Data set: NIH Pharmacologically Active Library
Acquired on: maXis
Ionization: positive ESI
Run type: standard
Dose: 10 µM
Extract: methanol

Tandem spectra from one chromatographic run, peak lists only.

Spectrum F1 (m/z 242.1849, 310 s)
strong (>30%): 171.106 170.100 184.106 115.974 101.952 156.081 196.124 142.981 173.119 201.118 73.083 187.077
medium (5-30%): 130.064 182.877 158.100

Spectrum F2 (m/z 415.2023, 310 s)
strong (>30%): 119.084 178.040 184.128 347.866 413.286 202.107 252.067
medium (5-30%): 135.083 178.022 107.082 203.124 62.060 150.042 44.950 207.901 267.069 197.091 351.230

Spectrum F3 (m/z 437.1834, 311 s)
strong (>30%): 303.118 285.060 370.948 321.259 422.960 304.118 280.992 229.080 143.079 301.906 205.994 259.095 152.117 243.057 124.016 185.042 252.117 356.986

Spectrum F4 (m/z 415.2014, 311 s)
strong (>30%): 119.084 107.087 117.070 296.902 111.017 135.076 91.064 114.087 168.104 296.837 216.067 141.983 104.062 311.077 120.087
medium (5-30%): 359.137 137.121 236.070

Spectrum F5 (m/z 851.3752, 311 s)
strong (>30%): 437.192 438.198
medium (5-30%): 807.975 439.186 303.118 808.018 159.928 280.922 646.367 552.323 261.172 535.364 179.920 492.194 563.985 511.108 313.846 537.373

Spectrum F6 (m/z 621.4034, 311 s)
strong (>30%): 437.202 438.190 537.143 175.068 124.991 256.029 331.209 340.911 408.408 525.818 362.896 472.822 579.317 619.400 272.890 293.169 384.014 424.164

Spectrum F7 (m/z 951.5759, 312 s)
strong (>30%): 437.193 438.195
medium (5-30%): 537.391 382.187 502.781 724.697 271.087 430.166 716.011 305.903 165.160 399.066 358.994 349.018 341.161 361.968 716.901 728.781

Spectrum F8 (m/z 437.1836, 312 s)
strong (>30%): 303.117 304.118 205.018 402.141 216.105 128.918 135.075 176.794 291.100 369.190 133.070 368.904 119.079 379.969 166.033 435.154 144.985 261.903

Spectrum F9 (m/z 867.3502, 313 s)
strong (>30%): 453.166
medium (5-30%): 454.171 455.167 437.188

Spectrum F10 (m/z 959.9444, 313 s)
strong (>30%): 437.185 325.245 746.897 386.166 790.689 279.077 315.014 511.918 552.099 269.067 294.916 438.197 439.179 923.637 511.139 760.552 241.817 836.045

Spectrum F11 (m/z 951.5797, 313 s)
strong (>30%): 437.190 438.195
medium (5-30%): 537.415 511.792 303.135 257.719 439.193 516.169 438.082 537.373 679.739 326.736 300.987 304.120 440.682 626.922 315.156
weak (<5%): 162.072

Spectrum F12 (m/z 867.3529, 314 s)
strong (>30%): 453.166 454.169
medium (5-30%): 455.173 437.191

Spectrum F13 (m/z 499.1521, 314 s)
strong (>30%): 438.202 124.990 261.185 86.909 453.163 268.163 359.069 255.122 98.975 226.949 136.986 400.212 99.977 203.014 134.097 337.187 236.058 205.058

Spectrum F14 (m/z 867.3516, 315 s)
strong (>30%): 453.171
medium (5-30%): 454.167 438.193 468.319 470.950 243.905 780.686 514.786 658.380 522.874 721.395 453.445 631.690 496.899 714.111 455.159 261.777 277.181

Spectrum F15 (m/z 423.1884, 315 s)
strong (>30%): 198.047 264.010 274.959 324.183 349.222 140.132 110.098 417.452 199.125 222.911 375.103 355.195 384.877 328.880 155.958 238.022 347.220 198.109

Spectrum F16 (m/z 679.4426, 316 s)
strong (>30%): 677.443 385.353
medium (5-30%): 438.188 437.192 358.149 426.220 204.138 257.113 309.982 410.200 597.713 132.988 410.317 434.748 451.083 454.128 564.779 416.821

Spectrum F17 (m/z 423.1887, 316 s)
strong (>30%): 423.194
medium (5-30%): 415.425 244.029 79.009 317.931 323.234 198.844 266.032 262.867 193.924 184.163 286.123 149.064 281.012 308.901 99.046 152.102 99.068

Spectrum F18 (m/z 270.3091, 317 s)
strong (>30%): 158.188 156.994 156.169 181.070 243.138 193.982 213.113 250.073 55.952 195.137 198.123 247.108 126.982 255.160 171.033 212.106 86.987 214.085

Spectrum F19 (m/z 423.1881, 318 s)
strong (>30%): 341.244 295.190 276.142 173.135 114.977 313.892 242.933 162.863 323.231 167.020 396.201 199.119 244.188 279.060 360.141 269.214 150.084 325.119

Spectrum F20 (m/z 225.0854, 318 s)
strong (>30%): 165.072 105.033 223.119 210.070 106.038 110.952 166.953 198.114
medium (5-30%): 171.093 183.098 153.068 154.918 195.090 104.965 178.075 197.096 210.116 152.068

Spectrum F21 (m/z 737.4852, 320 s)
strong (>30%): 102.061 616.688 273.150 580.846 557.114 417.236 537.394 462.188 507.424 376.840 501.791 531.897 549.007 559.108 618.404 133.984 325.963 602.741

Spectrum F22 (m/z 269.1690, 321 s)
strong (>30%): 149.131 135.081 137.099 167.141 105.069 191.138 177.085 151.982 123.113 231.115 133.066 55.924 125.098 135.119 151.148 233.177 93.069 168.965

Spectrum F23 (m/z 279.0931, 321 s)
strong (>30%): 133.065 105.071 215.055 151.070 121.990 178.942 183.909 261.146 178.075 244.098 235.114 234.166 185.934 234.846
medium (5-30%): 234.992

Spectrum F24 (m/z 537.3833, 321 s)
strong (>30%): 537.383 268.169 321.933 318.340 338.889 195.135 377.172
medium (5-30%): 291.147 292.160 431.037 534.820 213.020 376.852 460.137 208.036 269.126 251.179 253.126

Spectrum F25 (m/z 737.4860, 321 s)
strong (>30%): 360.938 425.871 513.121 549.054 223.136 487.867 272.992 725.903 410.325 307.095 408.002 606.887 687.342 324.187 430.781 446.504 406.319 425.916

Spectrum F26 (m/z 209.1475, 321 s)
strong (>30%): 209.147 179.106 107.086 104.068 131.083 110.094 121.070 115.052 109.102 123.113
medium (5-30%): 153.041 180.118 97.102 135.110 109.063 116.943 194.128 133.100

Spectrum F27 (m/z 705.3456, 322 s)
strong (>30%): 437.196 438.192
medium (5-30%): 439.197 290.208 503.442 288.914 303.122 304.116 385.822 388.015 434.449 291.155 376.407 175.083 322.144 423.758 326.333 323.854

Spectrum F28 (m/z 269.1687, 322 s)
strong (>30%): 149.133 135.082 167.144 141.079 151.152 123.038 140.984 107.089 121.103 133.070 136.086 173.932 194.123 122.096 185.015 195.143 123.082 181.102

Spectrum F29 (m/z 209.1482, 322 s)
strong (>30%): 191.034 179.106 194.126 122.954 133.064 131.087 91.043 119.049 133.098 137.096 176.897 121.110 135.085 105.073 119.081 153.036 112.986 139.074

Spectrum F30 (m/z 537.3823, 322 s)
strong (>30%): 537.389 319.865 534.378 341.223 395.476
medium (5-30%): 463.369 254.042 386.174 430.290 269.122 266.042 427.162 511.139 275.127 304.846 363.180 398.911 232.919

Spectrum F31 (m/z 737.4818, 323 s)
strong (>30%): 325.148 352.862 294.130 327.132 608.236 441.459 388.842 259.945 258.903 461.123 463.820 602.374 615.759 272.161 307.943 323.181 437.178 454.815

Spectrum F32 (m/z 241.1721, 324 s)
strong (>30%): 171.103 184.113 172.111 160.088 154.069
medium (5-30%): 134.948 155.067 133.063 156.082 174.008 198.064 130.960 184.882 193.046 167.073 172.065 114.954 195.092

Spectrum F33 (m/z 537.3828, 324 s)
strong (>30%): 537.386
medium (5-30%): 395.471 354.872 216.113 401.862 452.250 314.844 321.151 335.140 398.811 161.158 433.773 78.037 257.164 228.153 256.969 410.869 505.413

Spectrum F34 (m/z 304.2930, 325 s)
strong (>30%): 91.053 212.238 213.248 217.062 164.039 92.056 263.904 133.064 141.072 119.085 250.876 304.289
medium (5-30%): 213.226 227.156 215.087 251.081 182.132 214.764

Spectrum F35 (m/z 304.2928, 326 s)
strong (>30%): 212.236 91.053 304.297 92.061 137.014
medium (5-30%): 121.094 235.163 259.140 213.241 205.075 132.981 201.169 202.164 203.922 225.109 183.037 225.148 97.102

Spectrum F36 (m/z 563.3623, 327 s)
strong (>30%): 563.366 337.099 105.071 141.993 327.157 79.930 371.381 545.329 250.174 267.951 335.866 103.977 173.101 275.160 219.919 352.103
medium (5-30%): 303.055 406.155

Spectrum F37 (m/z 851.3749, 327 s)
strong (>30%): 437.187 807.972 537.395
medium (5-30%): 462.009 383.917 470.272 307.025 680.757 146.051 338.116 267.011 340.084 342.228 438.199 446.862 539.378 631.786 337.099

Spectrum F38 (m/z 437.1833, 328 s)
strong (>30%): 123.076 214.991 294.062 147.114 133.096 116.107 133.068 188.915 346.957 249.048 170.903 169.120 303.128 345.198 250.168 261.182 147.041 177.992

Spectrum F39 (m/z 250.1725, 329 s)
strong (>30%): 133.063 134.064 107.079 129.062 198.939 205.118 215.914 248.232 98.907 99.989 127.966 157.011 105.070 119.086 154.037 237.139 118.983 132.947

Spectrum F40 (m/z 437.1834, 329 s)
strong (>30%): 189.024 303.110 226.047 323.835 360.859 275.092 207.026 107.088 252.136 378.828 349.162 119.079 133.064 191.010 251.211 308.037 106.075 240.266

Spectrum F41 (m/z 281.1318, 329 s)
strong (>30%): 133.063 105.889 163.008
medium (5-30%): 103.057 134.062 105.069 175.025 240.942 157.905 103.124 98.976 163.143 203.107 221.113 78.095 224.151 135.103 279.136

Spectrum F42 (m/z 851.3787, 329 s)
strong (>30%): 437.191 438.196
medium (5-30%): 439.199 435.169 421.266 313.215 437.124 303.752 806.183 132.992 366.019 304.307 321.155 436.758 75.950 348.973 133.066 370.853

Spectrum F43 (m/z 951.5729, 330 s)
strong (>30%): 438.196 437.193
medium (5-30%): 537.392 439.195 134.999 263.122 273.179 306.899 879.835 357.174 499.088 668.947 257.148 716.591 289.069 369.056 702.953 190.788

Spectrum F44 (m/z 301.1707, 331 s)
strong (>30%): 212.232 118.017 183.114 184.114 197.057 158.095 155.000 186.089 91.061 187.054 211.153 261.079 240.106 226.151 279.097 132.067 203.039 199.133

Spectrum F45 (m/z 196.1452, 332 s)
strong (>30%): 138.953 107.087 156.968 156.070 174.978 149.059 151.063 133.098 142.981 151.153 164.052
medium (5-30%): 120.945

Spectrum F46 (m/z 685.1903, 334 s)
strong (>30%): 354.095 355.106
medium (5-30%): 356.093 339.076 381.363 272.930 524.095 283.068 355.214 400.873 512.833 373.006 350.294 349.375 373.102 683.473 294.079 177.992

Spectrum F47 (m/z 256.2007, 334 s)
strong (>30%): 171.105 172.110 156.083 184.114
medium (5-30%): 185.122 157.088 165.075 135.893 200.954 228.936 172.070 128.065 184.087 170.102 195.941 212.138 158.098 170.963

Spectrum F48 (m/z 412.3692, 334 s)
strong (>30%): 133.066 312.293 255.232 202.110 119.089 99.044 165.075 248.148 313.291
medium (5-30%): 109.106 121.902 128.108 200.002 383.324 301.001 313.190 232.090 102.086

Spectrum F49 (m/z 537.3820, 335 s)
strong (>30%): 346.965 102.092 265.137 354.326 357.246 412.813 226.830 370.968 120.985 145.048 300.276 439.797 200.146 301.906 321.941 405.682 222.139 295.029

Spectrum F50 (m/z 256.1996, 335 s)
strong (>30%): 256.203 171.103 198.917 104.003 170.105
medium (5-30%): 233.104 185.123 133.915 105.072 184.113 190.134 210.105 173.114 143.070 134.951 143.162 170.088 154.080

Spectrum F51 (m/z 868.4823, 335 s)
strong (>30%): 537.396 538.395
medium (5-30%): 574.995 537.494 490.800 443.167 503.380 390.147 789.342 542.906 539.380 548.723 458.925 814.814 235.179 358.172 547.130 401.213

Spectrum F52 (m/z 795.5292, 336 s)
strong (>30%): 595.026 570.694 174.055 372.168 313.374 649.189 711.349 263.164 333.266 554.337 573.002 494.666 309.275 477.874 537.415 689.719 279.107 473.442

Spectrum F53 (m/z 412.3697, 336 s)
strong (>30%): 133.061 119.088 202.107 340.322 307.158 201.132 91.049 256.242 329.965 345.084 279.047 261.124 369.279 172.988 387.086 145.046 280.149 255.241

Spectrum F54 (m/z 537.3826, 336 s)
strong (>30%): 388.098 385.913 135.069 342.026 177.160 153.002 352.391 251.123 275.200 317.975 370.194 210.992 338.878 369.210 419.839 207.884 222.020 312.761

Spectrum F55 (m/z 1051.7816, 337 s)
strong (>30%): 537.392 538.401
medium (5-30%): 539.399 437.185 833.275 538.449 129.054 558.248 568.865 526.747 267.056 303.097 437.221 392.304 689.191 452.844 650.697 756.842

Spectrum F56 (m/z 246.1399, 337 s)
strong (>30%): 98.977 200.115 67.954 151.994 108.084 196.137 134.069 185.018 105.067 157.019 244.210 80.908
medium (5-30%): 133.062 106.074 136.102 145.081
weak (<5%): 236.256

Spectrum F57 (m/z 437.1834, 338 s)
strong (>30%): 437.190
medium (5-30%): 252.879 266.933 275.111 241.205 352.914 135.096 311.913 108.959 119.082 145.052 135.076 152.893 315.965 98.977 247.139 314.883 366.332

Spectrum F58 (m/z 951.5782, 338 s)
strong (>30%): 537.398 437.188 438.193 538.395
medium (5-30%): 539.396 312.131 390.025 339.758 390.324 405.013 439.200 569.795 728.915 318.116 524.856 243.101 443.540 539.412

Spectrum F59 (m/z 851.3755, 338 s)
strong (>30%): 437.191 438.199
medium (5-30%): 808.007 153.061 236.998 107.080 440.197 525.992 739.085 250.946 247.061 480.283 523.143 625.911 378.020 808.046 153.044 332.184

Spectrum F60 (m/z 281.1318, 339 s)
strong (>30%): 105.069 149.025 133.065 163.115 197.117 199.130 142.081 129.065 197.088 107.974 177.059 162.021 182.100 163.135 168.998 254.922
medium (5-30%): 201.008 184.104
